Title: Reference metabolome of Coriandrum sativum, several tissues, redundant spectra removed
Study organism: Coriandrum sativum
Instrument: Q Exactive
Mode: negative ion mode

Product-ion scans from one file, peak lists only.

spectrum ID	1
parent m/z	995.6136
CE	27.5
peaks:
78.959|0.290  140.012|0.057  152.996|0.034  196.038|0.105
279.233|0.990  280.236|0.085  476.278|1.000  477.281|0.114
END

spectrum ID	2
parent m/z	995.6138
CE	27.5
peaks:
78.959|0.104  279.233|1.000  280.236|0.084  476.278|0.596
477.281|0.069
END

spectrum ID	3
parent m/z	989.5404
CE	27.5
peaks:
78.959|0.258  152.996|0.423  171.007|0.078  227.033|0.033
245.043|0.361  253.217|0.140  279.233|1.000  280.236|0.095
481.257|0.635  482.261|0.072  507.273|0.862  508.276|0.104
555.285|0.034
END

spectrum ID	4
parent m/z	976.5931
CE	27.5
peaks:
78.959|0.266  152.996|0.367  171.007|0.106  245.043|0.518
253.217|0.200  481.257|1.000  482.260|0.106
END

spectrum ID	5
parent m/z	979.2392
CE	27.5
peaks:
176.012|0.129  177.019|1.000  178.023|0.043  363.072|0.047
381.083|0.614  382.086|0.058  423.093|0.119
END

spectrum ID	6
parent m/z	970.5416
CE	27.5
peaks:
71.044|1.000  86.091|0.492  132.837|0.421  159.169|0.453
285.958|0.459  795.841|0.484  911.336|0.607
END

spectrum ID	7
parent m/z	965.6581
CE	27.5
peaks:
209.118|0.049  225.150|0.033  227.129|0.285  269.139|0.070
287.150|1.000  288.153|0.066
END

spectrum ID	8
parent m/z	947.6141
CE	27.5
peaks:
78.959|0.184  140.012|0.051  196.038|0.092  255.233|1.000
256.236|0.076  452.278|0.855  453.281|0.095
END

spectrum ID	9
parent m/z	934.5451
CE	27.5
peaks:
78.959|0.233  152.996|0.373  171.007|0.108  245.043|0.541
253.217|0.246  481.257|1.000  482.261|0.119
END

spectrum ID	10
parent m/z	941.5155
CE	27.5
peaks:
71.014|0.077  177.092|0.033  192.116|0.071  220.147|0.389
221.155|1.000  222.158|0.066  236.105|0.860  237.109|0.063
293.176|0.675  294.179|0.056
END

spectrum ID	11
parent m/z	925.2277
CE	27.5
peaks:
149.025|0.181  149.061|0.067  177.019|0.147  193.051|1.000
194.054|0.053  235.061|0.037  339.072|0.061  381.082|0.033
397.114|0.872  398.117|0.092  441.104|0.059
END

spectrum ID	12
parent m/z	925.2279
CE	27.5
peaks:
176.012|0.128  177.019|1.000  178.023|0.046  363.072|0.047
381.083|0.640  382.086|0.062  423.093|0.116  525.125|0.032
END

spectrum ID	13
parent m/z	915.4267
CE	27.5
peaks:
151.004|0.036  243.030|0.078  254.022|0.033  255.030|0.053
271.024|0.371  272.029|0.041  300.027|0.511  301.034|0.141
463.088|1.000  464.091|0.100
END

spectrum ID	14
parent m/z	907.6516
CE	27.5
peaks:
211.134|0.069  229.144|1.000  230.148|0.053  677.499|0.352
678.502|0.065
END

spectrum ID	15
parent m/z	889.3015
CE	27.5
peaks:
176.012|0.105  177.019|1.000  178.023|0.047  321.062|0.065
339.072|0.492  340.075|0.038  381.083|0.108  405.177|0.061
483.114|0.192
END

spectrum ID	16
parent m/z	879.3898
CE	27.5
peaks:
139.113|0.149  181.124|0.097  183.103|0.213  199.134|0.071
225.113|0.079  243.124|1.000  244.127|0.057  405.177|0.547
406.180|0.058
END

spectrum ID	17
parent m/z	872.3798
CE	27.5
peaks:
61.988|1.000
END

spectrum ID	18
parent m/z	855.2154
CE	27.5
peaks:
71.014|0.050  89.025|0.034  101.024|0.033  161.046|0.037
166.997|0.037  179.070|0.039  182.022|0.284  197.045|0.303
401.110|0.149  445.090|1.000  446.094|0.137
END

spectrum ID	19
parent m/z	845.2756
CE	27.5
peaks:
59.014|0.078  161.025|0.047  165.019|0.102  176.012|0.118
177.019|1.000  179.035|0.081  180.043|0.061  193.051|0.066
194.058|0.071  195.066|0.131  209.082|0.068  321.061|0.079
339.072|0.561  381.083|0.137  397.114|0.056  483.114|0.101
549.182|0.050  591.193|0.107
END

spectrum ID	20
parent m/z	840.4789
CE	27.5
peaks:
61.988|1.000
END

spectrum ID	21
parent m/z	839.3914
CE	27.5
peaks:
197.155|1.000  198.158|0.055  481.152|0.165  482.154|0.042
495.167|0.060  497.185|0.035  540.166|0.062  555.189|0.315
556.192|0.070  572.156|0.102  641.227|0.215  642.230|0.058
839.392|0.728
END

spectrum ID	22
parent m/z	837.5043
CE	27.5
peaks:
59.014|0.100  61.988|0.033  71.014|0.047  101.024|0.047
167.108|0.071  197.118|0.110  235.082|0.140  249.186|0.229
253.093|0.171  263.165|0.118  277.217|1.000  278.220|0.093
281.176|0.463  282.179|0.049  291.197|0.080  309.207|0.162
END

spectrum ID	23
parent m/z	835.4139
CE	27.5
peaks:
162.069|0.042  217.123|0.039  238.048|0.050  261.113|1.000
262.116|0.073
END

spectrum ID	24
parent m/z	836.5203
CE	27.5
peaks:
61.988|1.000
END

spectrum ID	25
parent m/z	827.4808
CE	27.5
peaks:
97.066|0.038  171.103|0.057  183.139|0.031  211.134|0.192
221.118|0.032  229.144|0.137  327.218|1.000  328.221|0.089
END

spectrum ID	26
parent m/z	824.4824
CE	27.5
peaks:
61.988|1.000
END

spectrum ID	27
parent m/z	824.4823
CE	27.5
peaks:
61.988|1.000
END

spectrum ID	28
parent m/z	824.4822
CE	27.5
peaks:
61.988|1.000
END

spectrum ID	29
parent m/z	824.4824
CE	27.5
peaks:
61.988|1.000
END

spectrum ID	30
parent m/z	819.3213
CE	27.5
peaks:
59.014|0.047  73.030|0.031  127.004|0.049  132.046|0.247
133.054|0.086  134.062|0.035  165.043|0.191  189.004|0.090
209.033|0.045  214.124|0.034  215.119|0.046  257.129|0.156
283.109|0.053  301.119|0.085  345.109|1.000  346.112|0.096
END

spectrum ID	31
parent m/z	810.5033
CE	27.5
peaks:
61.988|1.000
END

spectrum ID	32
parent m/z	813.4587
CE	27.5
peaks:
61.988|0.605  78.959|0.341  80.965|0.312  106.065|0.200
223.039|0.237  249.186|0.217  253.091|0.254  277.218|1.000
281.176|0.503  283.265|0.290  309.204|0.253  626.557|0.245
END

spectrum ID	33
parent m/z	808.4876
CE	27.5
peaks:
61.988|1.000
END

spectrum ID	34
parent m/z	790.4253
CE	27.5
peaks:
61.988|1.000
END

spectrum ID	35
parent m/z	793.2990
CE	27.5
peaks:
73.030|0.062  99.926|0.099  116.929|1.000  117.019|0.109
117.929|0.057
END

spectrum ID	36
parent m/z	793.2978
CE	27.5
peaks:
73.029|0.055  99.926|0.091  116.929|1.000  117.019|0.100
117.929|0.054
END

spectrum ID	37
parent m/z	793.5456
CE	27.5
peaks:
61.988|1.000
END

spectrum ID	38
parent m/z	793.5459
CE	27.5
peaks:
61.988|1.000
END

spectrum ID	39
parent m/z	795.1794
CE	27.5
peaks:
78.959|0.796  96.970|1.000  138.980|0.040  199.002|0.077
212.083|0.042  213.017|0.079  241.073|0.042  255.088|0.068
455.097|0.783  456.100|0.084
END

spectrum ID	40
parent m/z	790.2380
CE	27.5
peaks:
61.988|1.000
END

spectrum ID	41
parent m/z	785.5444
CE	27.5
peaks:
171.103|0.231  253.217|0.108  277.217|0.283  295.228|1.000
296.231|0.095
END

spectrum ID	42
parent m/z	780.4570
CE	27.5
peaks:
61.988|1.000
END

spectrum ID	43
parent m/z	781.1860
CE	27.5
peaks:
59.014|0.055  176.012|0.107  177.019|1.000  178.023|0.051
193.051|0.034  339.072|0.093  381.083|0.445  382.087|0.049
END

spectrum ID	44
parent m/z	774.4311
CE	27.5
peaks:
61.988|1.000
END

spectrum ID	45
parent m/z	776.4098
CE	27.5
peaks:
61.988|1.000
END

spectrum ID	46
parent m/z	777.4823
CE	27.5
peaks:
59.014|0.055  71.014|0.039  89.024|0.031  101.024|0.039
167.108|0.119  195.103|0.031  195.139|0.083  223.134|0.056
247.170|0.051  253.093|0.241  265.181|0.798  266.184|0.072
275.202|0.071  293.212|1.000  294.215|0.107  541.391|0.036
END

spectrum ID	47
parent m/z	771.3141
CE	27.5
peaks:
73.029|0.042  99.926|0.086  116.929|1.000  117.019|0.085
117.929|0.059
END

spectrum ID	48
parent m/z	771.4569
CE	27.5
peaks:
59.014|0.171  155.108|0.035  183.103|0.722  184.106|0.043
235.082|0.050  253.093|0.074  277.217|1.000  278.221|0.094
401.181|0.031  419.192|0.039  513.307|0.033
END

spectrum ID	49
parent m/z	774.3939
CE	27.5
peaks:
61.988|1.000
END

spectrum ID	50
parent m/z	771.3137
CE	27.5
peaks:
99.926|0.084  116.929|1.000  117.019|0.053  117.929|0.052
END

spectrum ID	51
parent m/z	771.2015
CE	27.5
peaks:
125.025|0.044  176.012|0.100  177.019|1.000  178.023|0.054
191.056|0.038  339.072|0.559  340.076|0.058
END

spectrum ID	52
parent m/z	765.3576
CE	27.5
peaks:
60.993|0.168  88.004|0.040  88.988|1.000  89.024|0.200
END

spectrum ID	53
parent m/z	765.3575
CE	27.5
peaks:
60.993|0.170  88.004|0.037  88.988|1.000  89.024|0.145
END

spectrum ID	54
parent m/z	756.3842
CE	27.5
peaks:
61.988|1.000
END

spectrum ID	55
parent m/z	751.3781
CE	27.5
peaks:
75.009|1.000  277.218|0.031  397.135|0.061
END

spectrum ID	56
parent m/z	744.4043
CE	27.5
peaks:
61.988|1.000
END

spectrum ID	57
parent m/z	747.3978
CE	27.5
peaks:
162.069|0.040  217.123|0.037  238.048|0.052  261.113|1.000
262.116|0.086
END

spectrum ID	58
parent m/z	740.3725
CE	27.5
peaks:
61.988|1.000
END

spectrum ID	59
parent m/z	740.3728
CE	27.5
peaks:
61.988|1.000
END

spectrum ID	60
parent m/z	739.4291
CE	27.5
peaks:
59.014|0.161  61.988|0.089  183.139|0.063  211.134|1.000
212.137|0.071  249.186|0.460  250.189|0.043  253.093|0.056
447.223|0.095
END

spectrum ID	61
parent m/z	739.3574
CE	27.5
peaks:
59.014|0.049  61.988|0.034  97.066|0.072  143.072|0.041
183.103|0.147  201.113|0.082  281.176|0.038  299.186|1.000
300.190|0.102  533.296|0.037
END

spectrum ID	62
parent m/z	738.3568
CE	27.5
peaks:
61.988|1.000
END

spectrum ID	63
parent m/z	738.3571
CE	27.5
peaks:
61.988|1.000
END

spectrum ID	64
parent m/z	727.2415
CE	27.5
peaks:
61.988|0.058  117.035|0.045  132.022|0.053  133.030|0.037
134.038|0.974  135.041|0.036  137.025|0.083  149.061|0.197
160.017|0.156  175.040|0.283  178.027|0.290  179.034|0.035
192.043|0.032  193.051|1.000  194.054|0.044  551.192|0.072
727.241|0.200
END

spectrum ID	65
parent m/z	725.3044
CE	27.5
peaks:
59.014|0.031  85.030|0.050  93.035|0.034  191.056|1.000
192.060|0.045  337.093|0.270
END

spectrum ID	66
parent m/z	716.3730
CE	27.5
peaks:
61.988|1.000
END

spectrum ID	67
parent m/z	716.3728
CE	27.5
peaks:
61.988|1.000
END

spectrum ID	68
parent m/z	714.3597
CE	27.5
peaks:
61.988|1.000
END

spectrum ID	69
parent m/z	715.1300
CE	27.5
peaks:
176.012|0.102  177.020|1.000  178.023|0.056  339.072|0.654
340.075|0.050
END

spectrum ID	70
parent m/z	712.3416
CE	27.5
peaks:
61.988|1.000
END

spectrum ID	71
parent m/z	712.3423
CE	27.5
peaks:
61.988|1.000
END

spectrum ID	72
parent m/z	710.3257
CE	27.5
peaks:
61.988|1.000
END

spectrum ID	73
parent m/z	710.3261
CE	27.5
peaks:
61.988|1.000
END

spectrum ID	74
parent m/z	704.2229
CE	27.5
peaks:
59.014|0.038  61.988|1.000
END
